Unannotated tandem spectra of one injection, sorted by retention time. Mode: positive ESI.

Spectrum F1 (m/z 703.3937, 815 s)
690.3932 [4], 689.3909 [15], 685.3953 [9], 673.3873 [9], 672.3857 [38], 671.3802 [100], 671.3143 [5], 671.2690 [6], 669.4018 [9], 647.3519 [6], 647.3170 [5], 646.3710 [11], 645.3605 [22], 631.3116 [6], 629.3362 [5], 593.4462 [5], 575.5073 [5], 498.2766 [5], 497.2776 [14], 483.2271 [7], 228.1448 [6], 184.0720 [19]

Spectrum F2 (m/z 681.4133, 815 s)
647.4189 [14], 626.3715 [16], 625.3627 [35], 593.3422 [14], 592.3566 [13], 591.3643 [21], 570.3015 [18], 569.3022 [65], 551.3322 [9], 538.2772 [10], 537.2761 [37], 535.2884 [21], 514.2420 [23], 513.2375 [100], 496.2610 [6], 495.2616 [17], 482.2151 [7], 481.2125 [28], 479.2314 [9], 457.1797 [14], 439.1990 [8], 425.1485 [17]

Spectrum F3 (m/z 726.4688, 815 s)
687.4406 [15], 686.4351 [47], 685.4399 [100], 681.4296 [23], 626.3765 [10], 625.3720 [13], 609.3986 [7], 608.3900 [7], 607.4012 [10], 600.5034 [13], 599.5110 [11], 569.3090 [10], 553.3332 [8], 552.3430 [12], 551.3492 [8], 551.3214 [9], 514.2296 [8], 513.2400 [18], 496.2825 [9], 495.2612 [14], 184.0738 [11], 148.9946 [7]

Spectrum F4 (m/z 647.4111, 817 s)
645.5284 [21], 645.4541 [38], 591.3637 [31], 536.3107 [21], 535.2992 [90], 481.2214 [32], 480.2385 [23], 479.2388 [100], 424.1744 [28], 423.1807 [73], 279.1151 [22], 269.1254 [21], 225.1299 [28]

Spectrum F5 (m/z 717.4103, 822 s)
717.4206 [7], 715.5060 [6], 704.3881 [10], 703.4069 [37], 702.4020 [100], 702.3302 [8], 688.4193 [7], 687.4105 [10], 671.4081 [14], 670.4067 [61], 669.3987 [74], 647.4178 [6], 591.3693 [5], 498.2770 [10], 497.2887 [19], 487.3311 [6], 441.2132 [5], 424.2024 [6], 403.2968 [7], 402.2863 [23], 228.1440 [8], 123.0411 [8]

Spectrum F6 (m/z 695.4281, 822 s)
649.4155 [9], 648.4271 [32], 647.4280 [67], 593.3602 [8], 592.3594 [36], 591.3574 [100], 565.3070 [19], 536.2966 [30], 535.2935 [100], 535.2299 [7], 510.2489 [7], 510.1940 [7], 509.2414 [17], 493.2685 [7], 480.2395 [17], 479.2368 [43], 453.1858 [8], 423.1684 [18], 380.2395 [6], 367.1136 [10], 147.0758 [7], 97.0654 [6]

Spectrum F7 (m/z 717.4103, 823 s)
704.4100 [13], 703.4033 [42], 702.3984 [100], 702.3174 [4], 687.4141 [14], 671.4167 [16], 670.4066 [49], 669.4019 [95], 669.3096 [3], 655.3825 [4], 613.3469 [4], 514.2430 [7], 498.2813 [6], 497.2776 [25], 482.2473 [3], 481.2444 [5], 441.2132 [5], 417.3013 [4], 416.3033 [5], 403.2896 [5], 402.2925 [18], 228.1468 [4]

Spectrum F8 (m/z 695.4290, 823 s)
649.4270 [4], 648.4268 [30], 647.4210 [67], 593.3756 [7], 592.3587 [33], 591.3609 [80], 565.3055 [7], 537.2993 [6], 536.2997 [36], 535.2976 [100], 511.2559 [5], 510.2457 [6], 509.2482 [20], 481.2475 [5], 480.2362 [15], 479.2301 [41], 453.1878 [11], 423.1706 [15], 403.1960 [10], 397.1227 [5], 347.1399 [5], 190.9009 [10]

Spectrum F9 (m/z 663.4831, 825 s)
663.4841 [30], 609.3942 [4], 608.3906 [16], 607.3927 [35], 577.5040 [4], 576.4759 [7], 552.3309 [25], 551.3257 [66], 551.2552 [10], 497.2709 [7], 496.2659 [42], 495.2655 [100], 440.2018 [8], 439.1983 [37], 421.2693 [12], 383.1438 [24], 194.1159 [4]

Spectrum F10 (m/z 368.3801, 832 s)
312.3251 [85], 256.2617 [81], 209.0740 [23], 179.0671 [26], 149.1308 [34], 130.1566 [100], 86.0580 [31]

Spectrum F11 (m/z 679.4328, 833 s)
679.4410 [7], 664.4604 [6], 663.4448 [10], 662.4291 [14], 661.4407 [39], 608.4010 [8], 607.3845 [15], 606.3763 [34], 605.3755 [100], 552.3406 [7], 551.3259 [23], 550.3179 [39], 549.3146 [91], 549.2444 [7], 507.2498 [5], 496.2705 [5], 495.2687 [24], 494.2573 [18], 493.2502 [54], 481.2077 [6], 439.2056 [7], 437.1929 [10]

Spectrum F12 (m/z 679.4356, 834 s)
679.4438 [7], 663.4392 [6], 662.4412 [21], 661.4354 [51], 623.3884 [8], 607.3874 [20], 606.3765 [32], 605.3745 [94], 567.3275 [8], 551.3268 [16], 550.3162 [40], 549.3121 [100], 512.2628 [5], 511.2619 [8], 496.2667 [8], 495.2658 [23], 494.2502 [18], 493.2487 [57], 439.2023 [9], 438.1947 [6], 437.1895 [20], 383.1389 [6]

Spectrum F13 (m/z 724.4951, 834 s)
686.4388 [24], 685.4329 [61], 680.4470 [26], 679.4549 [29], 664.4600 [19], 663.4589 [23], 662.4367 [32], 661.4368 [100], 608.3990 [18], 607.3955 [40], 606.3732 [49], 605.3740 [89], 597.4891 [19], 567.3304 [14], 552.3430 [14], 551.3282 [39], 550.3181 [25], 549.3148 [33], 496.2707 [19], 495.2644 [62], 493.2555 [28], 439.2049 [16]

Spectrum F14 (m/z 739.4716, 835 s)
701.4332 [12], 681.4628 [13], 680.4522 [25], 679.4467 [64], 625.3932 [12], 624.3887 [30], 623.3871 [90], 569.3259 [15], 568.3262 [54], 567.3226 [100], 551.3145 [17], 535.2996 [11], 513.2316 [10], 512.2664 [39], 511.2549 [75], 496.2643 [15], 495.2646 [34], 493.2552 [12], 455.1935 [9], 439.2046 [25], 383.1438 [9], 342.2766 [12]

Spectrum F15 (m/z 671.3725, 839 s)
671.3818 [100], 311.1396 [7], 299.0607 [5], 265.1071 [5], 195.1312 [4], 195.1066 [5], 123.0399 [9], 119.9470 [5]

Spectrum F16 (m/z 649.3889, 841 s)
647.4254 [15], 595.3375 [7], 594.3437 [19], 593.3419 [37], 538.2758 [31], 537.2754 [100], 537.1821 [6], 495.2609 [19], 482.2188 [10], 481.2145 [43], 425.1535 [15], 423.1668 [6], 388.1738 [20], 387.1728 [36], 369.0891 [9], 363.1709 [21], 307.1147 [12], 307.0883 [7], 251.0501 [9], 225.0436 [5], 175.1095 [10], 149.0440 [7]

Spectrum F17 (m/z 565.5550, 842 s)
327.3367 [14], 317.2231 [5], 312.3162 [7], 311.3106 [29], 310.3093 [100], 309.3302 [13], 300.3096 [8], 299.3048 [16], 283.2838 [16], 282.2780 [53], 281.2951 [9], 180.1071 [5], 137.0597 [4]

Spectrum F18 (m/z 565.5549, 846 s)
328.3375 [6], 327.3354 [13], 312.3177 [7], 311.3103 [25], 310.3105 [100], 309.3271 [19], 300.3143 [4], 299.3044 [19], 284.2851 [4], 283.2818 [18], 282.2783 [98], 281.2942 [15]

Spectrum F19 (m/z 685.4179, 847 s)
591.3731 [34], 576.5026 [35], 575.5124 [100], 573.4902 [72], 571.4758 [34], 529.4467 [41], 353.1611 [42], 351.1365 [40], 313.2729 [36], 261.2206 [78], 253.1346 [37], 249.1497 [33], 238.0788 [36], 209.0763 [55], 147.1161 [67]

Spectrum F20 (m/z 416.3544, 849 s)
206.1271 [7], 205.1196 [5], 192.1077 [6], 191.1047 [27], 176.0832 [7], 163.0725 [6], 153.0858 [5], 152.0824 [15], 151.0732 [100], 151.0457 [7], 150.0674 [37], 135.0776 [5], 120.0854 [10], 119.0822 [12], 104.0648 [4], 91.0491 [4]

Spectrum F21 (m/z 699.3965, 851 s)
592.3561 [45], 575.5201 [66], 574.4846 [77], 573.4925 [100], 571.4715 [66], 313.2647 [38], 305.0917 [38], 237.1106 [56], 237.0090 [38], 206.9831 [41], 181.1701 [42], 179.1209 [53], 119.9535 [39]

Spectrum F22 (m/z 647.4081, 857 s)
593.3758 [11], 592.3650 [36], 591.3590 [86], 591.2554 [3], 538.2783 [4], 537.3040 [10], 536.3015 [48], 535.2936 [100], 482.2194 [4], 481.2175 [6], 480.2379 [14], 479.2311 [58], 424.1752 [5], 423.1747 [14], 423.1257 [4], 403.2040 [4], 367.1071 [8], 363.1631 [3], 347.1367 [7], 329.2301 [3], 181.0851 [4]

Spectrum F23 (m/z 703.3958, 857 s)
701.4274 [20], 687.4065 [5], 686.4088 [6], 685.4024 [11], 673.3940 [15], 672.3887 [32], 671.3802 [100], 671.2967 [5], 646.3578 [4], 645.3664 [15], 631.3223 [6], 484.2260 [4], 483.2260 [11], 277.0554 [3], 209.0787 [3]

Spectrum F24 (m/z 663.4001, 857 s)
609.3951 [4], 609.3589 [5], 608.3743 [18], 607.3580 [42], 553.3256 [6], 552.3376 [16], 552.3074 [12], 551.3268 [65], 549.2980 [4], 497.2581 [3], 496.2681 [29], 495.2649 [100], 493.2455 [7], 455.2013 [4], 440.2044 [13], 439.2033 [29], 384.1485 [4], 383.1386 [10], 327.0710 [4]

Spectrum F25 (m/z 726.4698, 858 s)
686.4420 [31], 685.4365 [58], 683.4128 [17], 649.4381 [12], 648.4232 [59], 647.4216 [100], 607.3652 [8], 599.5148 [7], 599.4884 [6], 598.4880 [8], 597.4799 [10], 592.3638 [15], 591.3580 [36], 552.3313 [8], 551.3221 [9], 536.2929 [12], 535.2927 [23], 497.2712 [6], 496.2597 [12], 495.2654 [8], 263.2378 [8], 183.0431 [9]

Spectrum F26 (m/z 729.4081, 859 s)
727.4545 [8], 687.4373 [15], 686.4302 [58], 685.4356 [100], 684.4218 [26], 683.4146 [50], 649.4288 [15], 648.4241 [59], 648.2947 [7], 647.4199 [77], 593.3694 [12], 592.3566 [25], 591.3623 [37], 551.3007 [7], 536.2931 [17], 535.3002 [19], 428.2469 [9], 397.2281 [7], 195.1420 [7], 149.1350 [8], 139.0754 [9], 111.1129 [8]

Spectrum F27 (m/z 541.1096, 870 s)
375.1736 [17], 345.9828 [15], 311.2925 [51], 301.0536 [30], 299.0818 [16], 284.2943 [25], 283.2677 [24], 282.2837 [35], 281.1312 [14], 281.0575 [16], 274.2710 [14], 257.2660 [21], 256.2634 [100], 221.1165 [18], 191.0661 [30], 171.0979 [14], 168.0594 [34], 167.0541 [26], 151.0485 [18]

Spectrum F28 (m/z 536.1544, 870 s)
426.7970 [9], 415.0363 [15], 363.7918 [8], 360.0239 [7], 359.0261 [15], 345.9746 [8], 344.9732 [28], 318.7860 [7], 301.0591 [13], 300.0612 [23], 299.0598 [100], 283.2874 [8], 283.0270 [13], 282.2800 [37], 282.0475 [10], 281.0505 [31], 239.0928 [17], 225.0427 [13], 209.0758 [12], 167.0556 [30], 149.0432 [13], 121.0544 [6]

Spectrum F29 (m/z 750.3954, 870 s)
750.3964 [4], 712.3907 [14], 711.3791 [61], 711.2673 [3], 710.3823 [57], 709.3799 [100], 694.3593 [5], 693.3773 [6], 449.2009 [3], 323.0933 [3], 223.0956 [3], 187.0344 [4], 111.0839 [4]

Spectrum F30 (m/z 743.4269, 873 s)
741.4570 [96], 702.4073 [99], 683.4236 [22], 669.3984 [23], 648.4134 [34], 647.4209 [24], 624.3888 [25], 619.4695 [100], 597.4793 [43], 341.2889 [23], 221.1248 [30], 197.0770 [26], 184.0684 [33], 167.0093 [32], 148.9957 [72], 137.0554 [22]

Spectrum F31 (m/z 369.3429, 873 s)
259.2428 [12], 243.2061 [11], 201.1648 [12], 193.1928 [11], 189.1640 [15], 187.1475 [14], 175.1495 [47], 161.1312 [41], 149.1314 [17], 148.1171 [12], 147.1160 [100], 135.1136 [27], 133.0999 [12], 123.1149 [13], 121.1004 [11], 119.0823 [18], 109.0988 [19], 107.0852 [18], 105.0675 [23], 95.0819 [28], 93.0664 [15], 91.0511 [10]

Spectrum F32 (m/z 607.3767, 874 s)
605.4871 [6], 605.4247 [6], 552.3228 [9], 551.3260 [34], 497.2876 [6], 496.2717 [37], 495.2635 [100], 495.2122 [8], 440.2108 [16], 439.2056 [53], 393.2283 [5], 383.1339 [35], 383.0757 [5], 310.3091 [7], 251.0394 [5], 140.9794 [6], 109.0963 [9], 83.0820 [6]

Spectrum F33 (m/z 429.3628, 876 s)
429.3667 [7], 427.3053 [8], 275.1991 [4], 261.1801 [4], 247.1636 [4], 229.1539 [4], 219.1392 [8], 206.1232 [8], 205.1225 [22], 201.1276 [4], 191.1098 [9], 179.1061 [3], 177.0931 [14], 175.1142 [5], 166.0939 [9], 165.0898 [100], 164.0839 [11], 163.1047 [12], 149.0966 [5], 139.0721 [5], 137.0919 [6], 131.0857 [4]

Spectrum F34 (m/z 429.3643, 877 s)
219.1419 [7], 206.1261 [5], 205.1220 [15], 191.1062 [21], 178.0961 [3], 177.1281 [3], 177.0911 [17], 173.0930 [3], 166.0925 [11], 165.0901 [100], 164.0816 [17], 163.1112 [10], 149.0933 [8], 137.0941 [11], 136.0878 [5], 135.0771 [4]

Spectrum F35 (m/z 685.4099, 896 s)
575.4792 [64], 329.1538 [67], 309.1591 [66], 295.1521 [69], 237.0944 [69], 215.1048 [62], 181.0811 [100]

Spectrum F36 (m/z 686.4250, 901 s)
571.4858 [65], 307.1480 [100], 181.0855 [71]

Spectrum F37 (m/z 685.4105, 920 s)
209.0741 [100], 195.0958 [75], 181.0827 [74], 137.0531 [75], 111.0033 [84]

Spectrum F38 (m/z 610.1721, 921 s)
420.0051 [15], 418.9950 [19], 415.0357 [18], 400.9797 [9], 373.0820 [11], 358.0668 [7], 357.0651 [29], 356.0743 [35], 355.0681 [100], 344.9731 [8], 301.0573 [12], 300.0582 [16], 299.0616 [69], 287.0044 [13], 285.0087 [75], 281.0531 [12], 240.0906 [8], 239.0947 [55], 225.0415 [7], 221.0837 [22], 167.0526 [45], 149.0453 [13]

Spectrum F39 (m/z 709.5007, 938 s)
707.4205 [4], 665.4515 [5], 664.4574 [30], 663.4533 [50], 609.3985 [6], 608.3951 [23], 607.3916 [65], 598.4934 [5], 597.4796 [10], 575.5005 [8], 553.3294 [12], 552.3325 [31], 551.3277 [87], 497.2759 [13], 496.2705 [22], 495.2644 [100], 440.2090 [7], 439.2062 [16], 394.2465 [3], 337.1446 [3], 197.0805 [6], 134.9808 [6]

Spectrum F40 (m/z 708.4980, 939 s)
665.4680 [5], 664.4538 [19], 663.4536 [38], 609.3877 [6], 608.3939 [28], 607.3911 [69], 553.3310 [10], 552.3327 [33], 551.3275 [99], 551.2524 [6], 497.2798 [4], 496.2710 [22], 495.2668 [100], 495.1865 [5], 440.2092 [4], 439.2032 [20], 383.1465 [4]

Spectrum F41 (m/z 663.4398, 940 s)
648.4116 [5], 607.3876 [33], 553.3350 [8], 552.3392 [21], 551.3264 [66], 551.2476 [7], 496.2692 [43], 495.2674 [100], 440.2076 [12], 439.2018 [49], 383.1468 [18], 327.0808 [7]

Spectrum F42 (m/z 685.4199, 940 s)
685.4349 [100]

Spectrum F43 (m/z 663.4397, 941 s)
608.3927 [8], 607.3886 [20], 553.3237 [5], 552.3317 [22], 551.3308 [58], 497.2758 [6], 496.2710 [40], 495.2669 [100], 440.2048 [9], 439.2026 [37], 384.1405 [4], 383.1398 [14], 363.1707 [3]

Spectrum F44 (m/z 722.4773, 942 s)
685.4355 [100], 685.3424 [3], 664.4608 [4], 663.4498 [8], 608.3914 [7], 607.3904 [24], 553.3323 [3], 552.3289 [8], 551.3318 [23], 496.2719 [6], 495.2672 [27], 439.2035 [4]

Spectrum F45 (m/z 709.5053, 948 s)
665.4557 [3], 664.4553 [21], 663.4522 [38], 609.3885 [8], 608.3956 [28], 607.3917 [64], 553.3405 [3], 552.3314 [32], 551.3263 [100], 497.2710 [7], 496.2676 [34], 495.2643 [90], 440.2068 [10], 439.2050 [14], 383.1374 [4]

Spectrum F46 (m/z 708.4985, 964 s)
665.4570 [6], 664.4598 [24], 663.4522 [44], 609.3978 [6], 608.3967 [29], 607.3937 [84], 573.4810 [3], 553.3450 [4], 552.3314 [31], 551.3271 [100], 497.2698 [5], 496.2726 [33], 496.1503 [3], 495.2675 [93], 440.2097 [5], 440.1763 [4], 439.2047 [21], 383.1400 [4]

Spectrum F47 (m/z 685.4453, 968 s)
381.1837 [70], 277.1725 [100], 195.0931 [84]

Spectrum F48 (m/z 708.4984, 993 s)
665.4620 [10], 664.4610 [29], 663.4542 [36], 609.3978 [12], 608.3935 [31], 607.3916 [80], 597.4858 [6], 594.4482 [5], 576.5172 [5], 573.4863 [5], 553.3353 [10], 552.3320 [39], 551.3279 [92], 551.2640 [7], 551.2152 [5], 496.2679 [29], 495.2657 [100], 495.2185 [7], 463.2163 [5], 439.2003 [33], 383.1393 [10], 295.1546 [5]

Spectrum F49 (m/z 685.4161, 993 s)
667.2500 [100]

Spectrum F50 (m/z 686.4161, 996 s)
235.1283 [59], 195.1032 [100], 193.1164 [57]

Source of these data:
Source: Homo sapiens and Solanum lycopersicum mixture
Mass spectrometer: maXis
Preparation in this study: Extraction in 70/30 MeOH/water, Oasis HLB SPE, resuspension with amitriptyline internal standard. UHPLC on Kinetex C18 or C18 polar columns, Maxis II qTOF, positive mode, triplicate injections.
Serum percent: 100
Material: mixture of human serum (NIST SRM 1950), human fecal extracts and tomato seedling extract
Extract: 70/30 methanol/water, SPE Oasis HLB
Study: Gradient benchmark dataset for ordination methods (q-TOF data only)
